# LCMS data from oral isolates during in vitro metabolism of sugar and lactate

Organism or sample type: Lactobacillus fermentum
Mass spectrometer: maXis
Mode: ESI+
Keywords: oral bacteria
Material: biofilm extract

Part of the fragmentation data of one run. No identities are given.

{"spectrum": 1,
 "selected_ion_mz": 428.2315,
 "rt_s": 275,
 "peak_list": [[119.084, 10], [130.998, 8], [133.044, 9], [133.090, 9], [144.078, 12], [151.072, 8], [166.085, 11], [170.999, 11], [171.950, 9], [179.993, 8], [199.928, 13], [210.112, 10], [221.007, 9], [239.041, 8], [248.054, 9], [266.989, 10], [277.095, 9], [279.007, 9], [290.078, 10], [298.201, 9], [301.112, 9], [313.204, 11], [314.206, 9], [321.183, 9], [322.029, 8], [327.203, 10], [334.035, 11], [335.127, 11], [368.180, 8], [383.182, 8], [395.121, 9], [406.715, 8], [417.737, 15], [425.732, 11], [426.124, 13], [428.229, 100]]}

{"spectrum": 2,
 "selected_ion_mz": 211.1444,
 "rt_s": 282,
 "peak_list": [[98.057, 10], [99.064, 10], [100.941, 11], [101.071, 8], [108.081, 10], [114.094, 11], [117.025, 8], [130.999, 10], [136.954, 8], [138.126, 17], [152.037, 12], [154.053, 12], [154.076, 10], [158.968, 20], [159.996, 9], [166.989, 13], [168.061, 9], [168.153, 8], [168.957, 9], [173.097, 5], [176.989, 7], [179.002, 9], [179.977, 12], [184.145, 6], [186.959, 7], [190.035, 7], [191.071, 8], [193.027, 7], [193.118, 6], [193.996, 11], [196.111, 9], [196.864, 4], [201.047, 11], [204.934, 6], [211.142, 100]]}

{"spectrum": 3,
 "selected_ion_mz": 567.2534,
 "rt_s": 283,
 "peak_list": [[195.028, 11], [196.942, 9], [206.021, 12], [218.017, 11], [239.059, 11], [301.112, 9], [313.018, 11], [363.016, 9], [370.164, 12], [380.967, 11], [384.908, 13], [403.114, 9], [411.023, 11], [444.150, 9], [445.010, 16], [449.721, 11], [454.931, 9], [461.453, 13], [463.747, 9], [464.189, 15], [468.116, 10], [473.982, 15], [477.959, 14], [478.212, 10], [488.195, 9], [507.272, 10], [516.284, 39], [516.775, 27], [517.289, 30], [524.444, 13], [524.777, 12], [544.680, 13], [564.250, 21], [564.738, 9], [565.257, 11], [567.248, 100]]}

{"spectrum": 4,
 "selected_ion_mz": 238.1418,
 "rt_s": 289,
 "peak_list": [[106.079, 12], [107.053, 10], [113.087, 9], [127.147, 10], [131.000, 9], [146.969, 10], [156.980, 7], [165.096, 9], [166.083, 7], [174.026, 8], [174.988, 12], [175.143, 9], [179.012, 7], [185.024, 11], [190.074, 4], [191.121, 7], [194.134, 11], [199.068, 10], [203.118, 11], [204.137, 11], [217.932, 12], [218.108, 11], [219.990, 7], [222.043, 11], [227.057, 7], [232.948, 12], [236.023, 7], [236.102, 8], [238.143, 100]]}

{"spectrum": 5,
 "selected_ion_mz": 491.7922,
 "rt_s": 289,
 "peak_list": [[103.039, 37], [114.054, 35], [133.092, 43], [134.097, 41], [143.077, 39], [144.076, 50], [180.066, 37], [188.099, 38], [210.116, 54], [217.034, 43], [227.102, 41], [227.143, 37], [232.135, 34], [233.039, 34], [233.073, 37], [235.983, 38], [243.151, 37], [257.994, 36], [273.144, 45], [282.987, 37], [286.154, 100], [298.109, 39], [305.024, 61], [312.959, 38], [328.187, 34], [337.006, 34], [357.923, 34], [385.291, 34], [401.020, 43], [402.112, 35], [426.414, 38], [433.267, 45], [479.253, 41], [483.778, 36], [484.287, 66], [490.200, 52]]}

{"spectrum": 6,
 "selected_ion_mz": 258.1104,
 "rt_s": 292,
 "peak_list": [[103.053, 13], [103.074, 18], [106.067, 15], [107.045, 16], [112.990, 11], [113.036, 12], [114.040, 13], [120.080, 23], [131.048, 14], [132.086, 11], [143.103, 14], [145.085, 13], [157.017, 12], [159.026, 12], [166.978, 10], [168.977, 11], [170.102, 11], [173.084, 11], [174.996, 11], [176.019, 11], [186.127, 11], [188.065, 12], [188.141, 32], [203.103, 10], [216.067, 15], [216.123, 12], [218.923, 13], [223.028, 15], [231.114, 13], [233.167, 22], [235.055, 14], [236.069, 12], [238.051, 20], [245.023, 14], [256.123, 14], [258.108, 100]]}

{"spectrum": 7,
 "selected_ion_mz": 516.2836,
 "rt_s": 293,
 "peak_list": [[146.060, 6], [149.019, 7], [157.087, 6], [166.087, 6], [177.113, 7], [231.144, 6], [232.128, 7], [276.155, 8], [280.082, 7], [284.180, 6], [292.840, 6], [293.928, 7], [298.936, 7], [314.933, 7], [315.127, 5], [324.970, 8], [342.184, 9], [367.722, 8], [371.225, 6], [389.176, 7], [400.079, 10], [400.250, 8], [421.753, 8], [430.112, 6], [433.142, 7], [434.120, 7], [440.505, 6], [461.269, 7], [486.174, 7], [505.291, 11], [506.287, 6], [513.271, 9], [513.748, 6], [513.798, 8], [514.308, 8], [516.281, 100]]}

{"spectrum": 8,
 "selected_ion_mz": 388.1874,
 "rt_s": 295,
 "peak_list": [[120.980, 11], [130.063, 21], [131.000, 14], [137.953, 14], [146.060, 27], [149.021, 20], [155.068, 11], [155.996, 13], [156.080, 15], [166.087, 11], [168.091, 22], [170.019, 14], [177.004, 24], [179.049, 13], [183.089, 17], [184.075, 100], [184.095, 14], [184.989, 17], [188.065, 24], [194.055, 23], [203.052, 13], [216.046, 14], [228.170, 15], [229.097, 58], [230.097, 20], [231.162, 11], [235.149, 13], [244.988, 15], [254.899, 13], [255.109, 14], [279.127, 14], [299.188, 12], [306.092, 17], [327.095, 13], [343.109, 13], [388.185, 69]]}

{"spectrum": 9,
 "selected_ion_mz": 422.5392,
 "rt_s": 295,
 "peak_list": [[131.002, 100], [137.070, 58], [150.024, 47], [198.075, 41], [202.050, 73], [211.137, 43], [274.940, 46], [293.038, 62], [305.097, 40], [308.192, 45], [308.996, 60], [312.012, 50], [327.106, 45], [331.203, 49], [335.098, 48], [336.148, 45], [337.017, 40], [344.031, 50], [347.265, 59], [348.137, 40], [348.999, 43], [375.212, 40], [376.845, 52], [377.015, 83], [389.137, 50], [392.694, 50], [393.984, 49], [396.215, 64], [400.155, 45], [403.214, 49], [415.978, 45], [420.259, 62]]}

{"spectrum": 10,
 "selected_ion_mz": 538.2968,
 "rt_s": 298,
 "peak_list": [[115.040, 22], [132.011, 18], [140.067, 12], [146.973, 14], [159.051, 18], [177.079, 17], [188.109, 15], [209.129, 14], [248.737, 12], [249.067, 12], [258.982, 14], [275.987, 16], [282.170, 12], [299.089, 17], [307.061, 14], [310.923, 13], [319.096, 12], [327.203, 12], [327.228, 15], [337.086, 13], [349.151, 15], [364.124, 15], [417.021, 19], [423.091, 20], [424.135, 16], [426.948, 14], [449.181, 18], [471.053, 15], [472.090, 14], [483.667, 14], [510.172, 14], [527.333, 12], [527.810, 23], [535.706, 14], [536.780, 14], [538.293, 100]]}

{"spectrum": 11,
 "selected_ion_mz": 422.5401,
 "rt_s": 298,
 "peak_list": [[116.069, 54], [130.067, 35], [130.996, 48], [135.005, 49], [136.008, 46], [138.990, 59], [149.011, 51], [167.086, 39], [186.953, 36], [193.054, 47], [211.094, 37], [232.007, 54], [245.110, 34], [247.133, 34], [257.093, 34], [267.936, 43], [270.925, 54], [272.207, 37], [273.819, 39], [276.212, 35], [282.060, 49], [289.960, 48], [290.936, 48], [313.215, 39], [331.939, 40], [336.954, 47], [337.923, 53], [338.070, 57], [343.153, 40], [345.102, 39], [351.659, 53], [356.204, 34], [377.012, 100], [383.246, 54], [397.022, 52], [411.081, 40]]}

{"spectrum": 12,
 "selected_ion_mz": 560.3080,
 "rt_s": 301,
 "peak_list": [[144.078, 10], [156.138, 13], [167.990, 9], [179.023, 12], [235.003, 9], [276.146, 11], [284.076, 10], [304.010, 12], [313.113, 9], [329.157, 9], [347.183, 11], [348.141, 9], [348.185, 11], [360.185, 9], [360.212, 10], [382.472, 11], [386.722, 10], [396.903, 10], [404.975, 9], [410.907, 10], [426.491, 10], [437.228, 10], [445.207, 14], [462.270, 11], [467.522, 11], [472.017, 11], [477.142, 13], [479.143, 9], [482.201, 9], [482.849, 10], [506.573, 11], [513.193, 9], [557.772, 14], [557.824, 9], [558.281, 20], [560.310, 100]]}

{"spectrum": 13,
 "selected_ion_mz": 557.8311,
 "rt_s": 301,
 "peak_list": [[105.069, 44], [177.105, 51], [205.088, 54], [316.004, 50], [337.020, 67], [337.126, 57], [345.010, 61], [348.185, 100], [354.126, 46], [356.095, 52], [388.246, 49], [392.891, 50], [396.969, 53], [398.139, 51], [402.164, 48], [408.901, 47], [418.140, 49], [444.536, 48], [445.036, 60], [445.204, 91], [446.208, 89], [447.205, 46], [450.532, 62], [465.060, 66], [467.217, 47], [510.577, 64], [512.274, 46], [529.643, 50], [538.654, 46], [540.036, 46], [549.302, 52], [549.624, 48], [549.820, 49], [554.370, 57], [554.679, 54], [557.830, 62]]}

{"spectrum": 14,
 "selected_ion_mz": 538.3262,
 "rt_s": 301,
 "peak_list": [[132.102, 12], [139.058, 12], [155.097, 16], [169.138, 10], [177.111, 11], [216.032, 11], [221.137, 14], [221.175, 17], [226.107, 10], [229.155, 23], [230.152, 19], [235.122, 13], [236.962, 12], [243.154, 11], [265.165, 26], [314.947, 11], [325.179, 14], [326.208, 100], [327.206, 17], [327.923, 10], [328.215, 12], [355.071, 11], [357.114, 15], [357.430, 18], [381.014, 18], [393.013, 12], [404.995, 15], [405.227, 11], [445.120, 11], [448.118, 11], [454.138, 11], [475.105, 12], [481.298, 14], [503.570, 16], [510.186, 11], [536.309, 15]]}

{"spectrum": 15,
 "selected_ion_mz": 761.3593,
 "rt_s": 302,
 "peak_list": [[140.076, 14], [185.045, 11], [193.998, 12], [245.871, 12], [257.000, 10], [278.897, 13], [282.120, 10], [320.912, 12], [367.134, 10], [376.389, 16], [395.479, 13], [405.026, 14], [406.490, 11], [421.921, 12], [427.100, 13], [437.523, 11], [452.828, 12], [473.124, 13], [503.983, 14], [516.887, 11], [517.929, 10], [528.092, 14], [535.536, 11], [540.817, 10], [562.378, 10], [563.346, 10], [577.061, 10], [599.072, 10], [644.007, 10], [677.940, 14], [684.138, 11], [687.964, 13], [722.383, 10], [733.368, 9], [734.383, 13], [761.352, 100]]}

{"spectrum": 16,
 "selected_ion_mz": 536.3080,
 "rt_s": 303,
 "peak_list": [[155.100, 18], [195.106, 11], [199.037, 11], [222.138, 13], [225.001, 16], [229.153, 37], [230.160, 23], [245.132, 14], [257.083, 13], [258.982, 10], [280.198, 10], [282.913, 12], [283.084, 11], [284.190, 11], [305.000, 14], [307.860, 10], [308.157, 9], [308.789, 12], [311.140, 14], [322.182, 16], [326.113, 10], [326.207, 100], [327.210, 49], [332.963, 11], [337.039, 12], [385.201, 10], [407.477, 11], [408.965, 13], [438.956, 9], [441.294, 12], [444.926, 12], [471.524, 10], [494.401, 11], [504.153, 11], [534.146, 9], [536.301, 12]]}

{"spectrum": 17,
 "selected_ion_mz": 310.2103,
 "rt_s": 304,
 "peak_list": [[112.991, 3], [131.002, 4], [222.105, 3], [223.927, 3], [250.178, 100], [251.180, 12], [256.104, 3], [297.133, 3], [310.207, 13]]}

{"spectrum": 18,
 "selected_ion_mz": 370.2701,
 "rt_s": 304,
 "peak_list": [[130.065, 46], [133.104, 49], [151.944, 52], [156.088, 46], [161.093, 46], [166.963, 49], [168.170, 66], [192.974, 47], [202.007, 52], [208.085, 46], [213.108, 46], [243.933, 61], [251.945, 55], [264.127, 60], [279.050, 46], [284.152, 100], [288.991, 54], [298.982, 56], [302.161, 58], [307.954, 46], [318.989, 49], [330.187, 58], [331.251, 49], [340.001, 55], [348.115, 52], [349.016, 55], [370.265, 50]]}

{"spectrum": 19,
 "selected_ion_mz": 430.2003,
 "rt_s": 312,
 "peak_list": [[104.055, 10], [116.939, 14], [117.068, 11], [119.055, 12], [121.099, 9], [126.059, 15], [144.080, 17], [149.009, 10], [173.076, 13], [174.059, 30], [186.992, 12], [187.956, 11], [223.106, 12], [227.156, 11], [229.154, 100], [230.157, 14], [232.920, 11], [257.093, 11], [262.095, 10], [271.109, 19], [273.118, 10], [281.927, 11], [299.104, 54], [300.112, 13], [304.121, 10], [304.961, 10], [319.185, 10], [368.000, 10], [379.686, 10], [387.074, 11], [400.983, 10], [401.183, 10], [415.187, 12], [423.160, 11], [428.173, 16], [430.197, 12]]}

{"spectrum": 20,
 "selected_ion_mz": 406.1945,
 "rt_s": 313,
 "peak_list": [[151.126, 14], [172.044, 15], [175.022, 11], [185.994, 18], [186.095, 9], [188.003, 10], [195.067, 18], [206.164, 9], [209.080, 9], [212.002, 11], [237.112, 11], [240.125, 12], [244.991, 13], [255.077, 11], [263.925, 13], [269.042, 9], [283.138, 9], [289.949, 12], [297.274, 13], [301.119, 10], [307.125, 27], [314.996, 12], [322.093, 11], [323.244, 15], [332.955, 12], [334.158, 9], [337.196, 13], [346.130, 9], [356.264, 10], [360.162, 10], [363.084, 12], [372.189, 11], [380.920, 13], [402.168, 9], [404.138, 8], [406.195, 100]]}

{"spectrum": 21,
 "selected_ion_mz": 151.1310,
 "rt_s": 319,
 "peak_list": [[110.967, 3], [118.921, 3], [120.080, 18], [121.083, 6], [122.018, 4], [122.093, 4], [126.965, 4], [132.006, 12], [133.088, 5], [134.097, 41], [135.103, 100], [135.132, 7], [136.109, 18], [137.110, 6], [148.111, 5], [149.019, 4], [149.124, 4], [151.130, 24]]}

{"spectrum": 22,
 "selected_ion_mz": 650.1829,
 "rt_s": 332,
 "peak_list": [[204.069, 8], [204.997, 11], [324.136, 8], [353.194, 10], [354.898, 11], [359.943, 9], [382.997, 9], [396.881, 10], [422.960, 9], [459.132, 9], [465.944, 10], [471.952, 12], [489.061, 15], [512.400, 9], [517.168, 9], [518.132, 46], [519.129, 17], [531.151, 49], [532.151, 17], [533.143, 9], [545.169, 11], [546.147, 11], [549.078, 10], [557.993, 9], [560.148, 12], [591.172, 30], [592.163, 25], [592.197, 11], [596.707, 10], [607.219, 10], [622.024, 10], [622.140, 11], [630.932, 9], [647.040, 9], [648.191, 12], [650.181, 100]]}

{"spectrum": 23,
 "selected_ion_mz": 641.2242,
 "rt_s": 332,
 "peak_list": [[254.048, 34], [283.965, 28], [311.980, 41], [320.135, 25], [326.095, 25], [359.015, 26], [370.156, 27], [380.940, 25], [383.056, 34], [383.177, 25], [416.473, 32], [429.225, 33], [441.963, 26], [454.460, 28], [458.039, 26], [478.016, 28], [486.946, 25], [495.920, 28], [498.170, 29], [509.058, 25], [513.220, 35], [514.144, 28], [514.212, 28], [535.172, 28], [535.821, 30], [536.886, 33], [544.166, 42], [549.204, 27], [549.278, 30], [549.997, 29], [550.641, 27], [579.257, 25], [602.011, 50], [622.035, 28], [638.201, 26], [641.219, 100]]}

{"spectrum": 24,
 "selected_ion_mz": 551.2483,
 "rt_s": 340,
 "peak_list": [[163.087, 12], [194.046, 11], [208.094, 11], [251.139, 24], [255.111, 15], [262.998, 12], [265.162, 11], [273.915, 12], [277.039, 14], [278.914, 12], [305.090, 29], [305.382, 18], [323.104, 18], [325.129, 12], [341.109, 23], [342.119, 12], [346.994, 12], [351.036, 12], [353.108, 12], [376.162, 12], [376.193, 13], [380.191, 14], [388.446, 20], [391.074, 15], [419.157, 13], [420.160, 17], [423.320, 12], [425.017, 14], [438.162, 42], [478.107, 12], [502.069, 13], [533.236, 16], [535.220, 17], [540.739, 12], [549.577, 13], [551.246, 100]]}

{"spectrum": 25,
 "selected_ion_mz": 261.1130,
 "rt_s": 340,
 "peak_list": [[128.980, 13], [130.063, 17], [136.952, 14], [145.100, 12], [149.012, 11], [149.109, 11], [150.954, 11], [158.933, 14], [162.054, 12], [165.949, 10], [167.074, 14], [174.993, 11], [189.093, 13], [193.998, 14], [196.928, 15], [200.038, 12], [201.097, 10], [210.025, 11], [212.998, 14], [215.082, 10], [218.105, 11], [218.932, 14], [219.011, 16], [219.108, 12], [221.030, 15], [221.060, 11], [223.044, 13], [224.005, 15], [229.058, 14], [233.094, 17], [234.052, 12], [241.098, 18], [255.096, 11], [259.130, 13], [259.165, 14], [261.110, 100]]}

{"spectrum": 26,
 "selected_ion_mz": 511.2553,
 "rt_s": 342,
 "peak_list": [[130.066, 28], [136.015, 11], [166.090, 11], [177.108, 10], [179.028, 13], [182.077, 10], [197.135, 11], [227.116, 55], [228.125, 12], [228.974, 11], [229.164, 12], [255.112, 100], [256.118, 15], [257.115, 22], [257.834, 11], [266.141, 12], [269.136, 16], [283.108, 35], [299.034, 16], [303.195, 11], [309.164, 12], [315.131, 13], [345.099, 12], [375.178, 10], [380.162, 37], [401.087, 10], [417.042, 14], [419.174, 13], [421.043, 13], [421.476, 12], [423.038, 10], [427.030, 11], [451.212, 11], [466.073, 16], [475.192, 12], [480.168, 13]]}

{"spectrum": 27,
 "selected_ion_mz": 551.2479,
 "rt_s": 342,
 "peak_list": [[132.082, 11], [156.143, 11], [165.972, 11], [212.008, 11], [235.091, 14], [243.741, 14], [248.982, 11], [274.046, 12], [289.015, 12], [293.205, 11], [305.092, 33], [305.995, 12], [307.103, 13], [323.105, 21], [341.116, 12], [343.046, 11], [344.013, 11], [376.166, 11], [377.212, 12], [379.465, 13], [382.966, 11], [391.088, 18], [422.187, 13], [431.479, 12], [432.062, 13], [437.186, 18], [438.160, 22], [450.042, 13], [461.244, 13], [477.103, 14], [505.237, 12], [506.215, 12], [506.247, 11], [533.231, 17], [534.251, 15], [551.249, 100]]}

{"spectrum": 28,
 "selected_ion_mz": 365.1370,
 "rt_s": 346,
 "peak_list": [[149.022, 13], [162.874, 11], [166.976, 11], [167.012, 11], [176.019, 14], [192.066, 11], [193.996, 10], [203.058, 14], [210.048, 17], [218.967, 15], [224.977, 15], [229.085, 16], [233.021, 14], [235.061, 13], [235.088, 17], [236.960, 13], [242.915, 11], [245.094, 13], [263.082, 14], [273.062, 15], [288.072, 12], [290.051, 11], [292.054, 10], [292.129, 11], [299.089, 13], [300.999, 14], [303.219, 10], [318.066, 11], [321.087, 16], [321.133, 11], [323.216, 13], [326.685, 12], [331.066, 11], [342.229, 10], [350.425, 12], [365.135, 100]]}

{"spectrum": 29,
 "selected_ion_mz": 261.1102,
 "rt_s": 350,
 "peak_list": [[106.036, 4], [107.057, 5], [112.989, 4], [119.088, 5], [131.002, 14], [143.036, 9], [146.995, 5], [149.010, 5], [154.076, 5], [164.037, 4], [170.011, 5], [174.102, 4], [178.988, 4], [186.073, 5], [190.978, 4], [192.938, 4], [194.917, 4], [206.087, 4], [211.013, 6], [216.023, 5], [219.111, 4], [220.930, 4], [221.025, 5], [223.050, 4], [223.176, 6], [224.053, 4], [225.013, 6], [229.095, 5], [234.997, 4], [239.953, 4], [241.098, 4], [246.183, 4], [249.108, 6], [259.139, 4], [259.168, 4], [261.110, 100]]}

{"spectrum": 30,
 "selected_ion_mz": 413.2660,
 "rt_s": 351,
 "peak_list": [[165.978, 14], [166.985, 17], [229.130, 5], [233.048, 5], [234.789, 6], [241.055, 8], [243.073, 5], [246.049, 5], [247.058, 5], [248.066, 14], [249.077, 11], [255.073, 6], [261.055, 5], [268.054, 5], [269.082, 5], [273.052, 5], [278.076, 9], [297.072, 5], [318.968, 6], [332.069, 5], [337.105, 5], [338.075, 5], [361.077, 5], [362.067, 7], [383.111, 7], [388.144, 5], [390.073, 8], [390.823, 5], [391.074, 100], [391.212, 6], [391.295, 6], [392.076, 19], [393.078, 13], [399.084, 5], [400.079, 24], [401.083, 14]]}
